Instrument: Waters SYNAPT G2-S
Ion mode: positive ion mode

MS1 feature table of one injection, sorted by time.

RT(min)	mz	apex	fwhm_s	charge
13.60	218.137	8.5e2	44	-
13.60	181.139	8.3e2	59	-
13.60	371.167	6.0e2	29	-
13.63	494.576	1.6e3	9	-
13.63	675.539	7.1e2	54	-
13.63	87.997	6.1e2	19	-
13.69	840.674	2.4e3	17	1
13.69	202.104	1.3e3	72	-
13.69	135.060	9.3e2	73	-
13.69	113.100	6.4e2	53	-
13.69	150.082	6.0e2	29	-
13.69	761.605	5.7e2	23	-
13.69	247.165	5.6e2	47	-
13.72	270.278	1.3e4	9	-
13.72	282.277	1.5e3	13	-
13.72	107.053	7.5e2	66	-
13.72	231.133	7.1e2	65	-
13.75	640.608	3.0e3	10	1
13.75	663.479	1.1e3	52	-
13.75	442.308	1.1e3	89	-
13.75	445.396	7.8e2	13	-
13.75	537.501	6.6e2	66	-
13.75	467.380	6.1e2	25	-
13.75	591.235	5.8e2	67	-
13.75	327.081	5.7e2	38	-
13.75	661.481	5.6e2	15	-
13.79	284.236	1.2e3	64	-
13.79	125.076	1.0e3	82	-
13.79	681.599	7.0e2	13	-
13.79	789.647	6.8e2	6	-
13.82	550.643	8.7e3	17	1
13.82	610.596	1.9e3	11	1
13.82	536.179	9.4e2	32	-
13.82	191.124	7.3e2	85	-
13.82	423.352	7.0e2	8	-
13.82	379.324	6.8e2	13	-
13.82	154.112	5.6e2	28	-
13.82	455.346	5.5e2	43	-
13.85	114.096	1.1e3	31	-
13.85	113.064	8.7e2	85	-
13.85	125.084	7.8e2	42	-
13.85	751.598	7.1e2	32	-
13.85	283.262	6.3e2	115	-
13.85	459.186	5.8e2	23	-
13.85	677.464	5.5e2	52	-
13.91	413.272	9.4e3	11	1
13.91	429.247	4.9e3	13	1
13.91	149.018	1.8e3	11	-
13.91	176.088	1.6e3	65	-
13.91	164.112	1.3e3	9	-
13.91	217.116	8.6e2	29	-
13.91	548.440	8.2e2	15	-
13.91	187.092	6.9e2	32	-
13.91	132.049	6.7e2	33	-
13.91	128.112	6.5e2	74	-
13.91	721.526	6.1e2	27	-
13.91	391.289	6.1e2	13	-
13.91	125.064	5.7e2	50	-
13.91	137.101	5.5e2	88	-
13.94	175.092	2.4e3	76	-
13.94	147.060	1.1e3	32	-
13.94	200.141	9.7e2	34	-
13.94	371.321	7.6e2	8	-
13.94	118.058	6.7e2	37	-
13.94	170.090	6.0e2	64	-
13.98	393.302	1.6e4	11	1
13.98	409.278	5.4e3	15	1
13.98	129.048	8.5e2	8	-
13.98	313.274	5.6e2	70	-
13.98	283.077	5.5e2	36	-
14.01	181.103	1.4e3	38	-
14.01	236.167	8.0e2	38	-
14.01	125.101	7.5e2	112	-
14.01	570.434	6.1e2	37	1
14.04	796.646	3.7e3	17	1
14.04	126.096	2.7e3	98	-
14.04	193.103	7.9e2	61	-
14.04	469.336	7.7e2	43	-
14.04	98.064	7.5e2	91	-
14.04	457.299	6.0e2	17	-
14.10	124.080	4.7e3	103	-
14.10	122.065	4.0e3	95	1
14.10	165.108	2.4e3	83	-
14.10	134.065	2.2e3	78	-
14.10	190.104	2.1e3	76	-
14.10	109.069	2.0e3	81	-
14.10	177.108	1.8e3	82	-
14.10	174.085	1.7e3	72	-
14.10	95.053	1.1e3	11	-
14.10	120.049	7.3e2	88	-
14.10	215.100	6.9e2	49	-
14.10	201.108	6.9e2	15	-
14.10	931.806	6.9e2	43	-
14.10	123.060	6.2e2	81	-
14.10	81.038	6.0e2	52	-
14.13	696.673	1.2e3	19	1
14.13	229.116	8.9e2	30	-
14.13	846.687	6.0e2	10	-
14.17	123.085	9.8e2	89	-
14.17	427.289	7.3e2	35	-
14.17	722.581	6.0e2	8	2
14.20	931.792	1.1e3	24	1
14.20	327.077	5.7e2	21	-
14.20	441.329	5.6e2	45	-
14.20	703.575	5.5e2	25	-
14.23	677.499	1.3e3	27	-
14.23	584.492	1.2e3	9	-
14.23	636.010	1.2e3	18	-
14.23	840.324	8.5e2	48	1
14.23	371.165	7.6e2	11	-
14.23	147.061	5.5e2	25	-
14.23	551.517	5.5e2	48	-
14.27	457.280	2.2e3	64	-
14.27	747.582	1.1e3	33	1
14.27	707.509	7.9e2	18	-
14.27	228.266	7.4e2	55	-
14.27	387.140	5.8e2	24	-
14.32	505.195	2.1e3	25	1
14.32	666.661	1.6e3	19	1
14.32	355.073	9.0e2	25	-
14.32	297.217	8.0e2	105	-
14.32	752.101	6.7e2	38	-
14.32	183.109	6.5e2	46	-
14.35	391.347	3.0e3	5	-
14.35	325.273	2.3e3	8	-
14.35	385.276	1.7e3	6	-
14.35	413.330	1.6e3	5	-
14.35	635.509	1.6e3	19	-
14.35	565.330	8.1e2	18	-
14.35	720.547	6.9e2	25	1
14.35	733.581	5.9e2	62	-
14.35	693.524	5.9e2	20	-
14.35	133.080	5.5e2	19	-
14.39	369.301	1.7e3	7	-
14.39	947.772	1.3e3	27	1
14.39	706.534	1.0e3	35	1
14.39	122.918	9.9e2	16	-
14.39	840.332	8.3e2	13	-
14.39	216.833	8.2e2	16	-
14.39	451.181	7.6e2	18	-
14.39	458.283	7.3e2	24	-
14.40	182.186	1.3e3	42	-
14.40	733.562	1.1e3	17	-
14.40	705.542	9.7e2	11	-
14.40	194.113	7.8e2	16	-
14.40	258.898	7.8e2	9	-
14.40	485.313	7.3e2	20	-
14.40	720.556	7.3e2	44	1
14.40	621.398	7.3e2	21	-
14.40	577.222	6.7e2	25	-
14.40	678.501	6.6e2	22	-
14.42	719.544	1.4e3	35	-
14.42	761.595	9.1e2	39	1
14.42	717.532	8.3e2	20	-
14.45	522.610	2.8e3	19	1
14.45	839.322	1.9e3	23	-
14.45	705.530	1.7e3	35	-
14.45	413.272	1.2e3	12	-
14.45	301.075	6.2e2	16	-
14.47	752.615	3.0e3	12	1
14.47	691.514	1.6e3	33	1
14.47	693.554	7.5e2	21	2
14.47	242.922	6.8e2	18	-
14.50	613.075	5.8e2	27	-
14.50	312.327	5.5e2	77	-
14.56	338.344	5.0e3	11	1
14.59	98.954	5.2e4	11	-
14.59	139.982	3.2e4	11	1
14.59	100.950	2.0e4	11	-
14.59	124.958	8.1e3	9	-
14.59	115.957	4.8e3	11	-
14.59	90.500	4.5e3	9	-
14.59	252.857	4.3e3	6	-
14.59	99.962	4.2e3	11	-
14.59	165.985	3.7e3	11	-
14.59	126.953	3.1e3	11	-
14.59	102.947	2.6e3	11	-
14.59	143.953	2.5e3	13	-
14.59	69.986	2.0e3	6	-
14.59	243.882	2.0e3	8	-
14.59	78.992	2.0e3	6	-
14.59	99.505	1.9e3	11	-
14.59	117.953	1.9e3	8	-
14.59	453.795	1.8e3	9	-
14.59	91.498	1.6e3	11	-
14.59	248.861	1.5e3	6	-
14.59	143.974	1.5e3	11	-
14.59	145.949	1.1e3	11	-
14.59	110.002	9.5e2	6	-
14.59	104.947	7.3e2	8	-
14.59	88.995	5.9e2	15	-
14.62	84.952	2.2e4	8	-
14.62	230.887	4.6e3	6	-
14.62	125.980	4.0e3	8	-
14.62	167.981	1.7e3	11	-
14.62	101.957	1.6e3	13	-
14.62	87.997	1.4e3	11	-
14.62	215.886	1.4e3	8	-
14.62	156.884	1.3e3	6	-
14.62	100.503	1.2e3	11	-
14.62	245.879	1.0e3	13	-
14.62	101.950	9.8e2	8	-
14.62	96.965	9.1e2	8	-
14.62	97.984	8.9e2	6	-
14.62	186.998	8.6e2	9	-
14.62	99.952	8.4e2	8	-
14.62	112.960	8.3e2	11	-
14.62	140.956	8.3e2	11	-
14.62	225.908	8.2e2	9	-
14.62	125.965	7.2e2	9	-
14.62	519.192	6.9e2	8	-
14.62	406.180	5.5e2	6	-
14.66	503.217	1.7e3	13	-
14.66	137.958	1.4e3	18	-
14.66	122.957	1.1e3	23	-
14.69	241.881	1.1e3	13	-
14.69	125.958	7.2e2	11	-
14.86	131.923	1.7e3	11	-
14.88	101.943	1.8e3	11	-
14.88	142.970	1.3e3	9	-
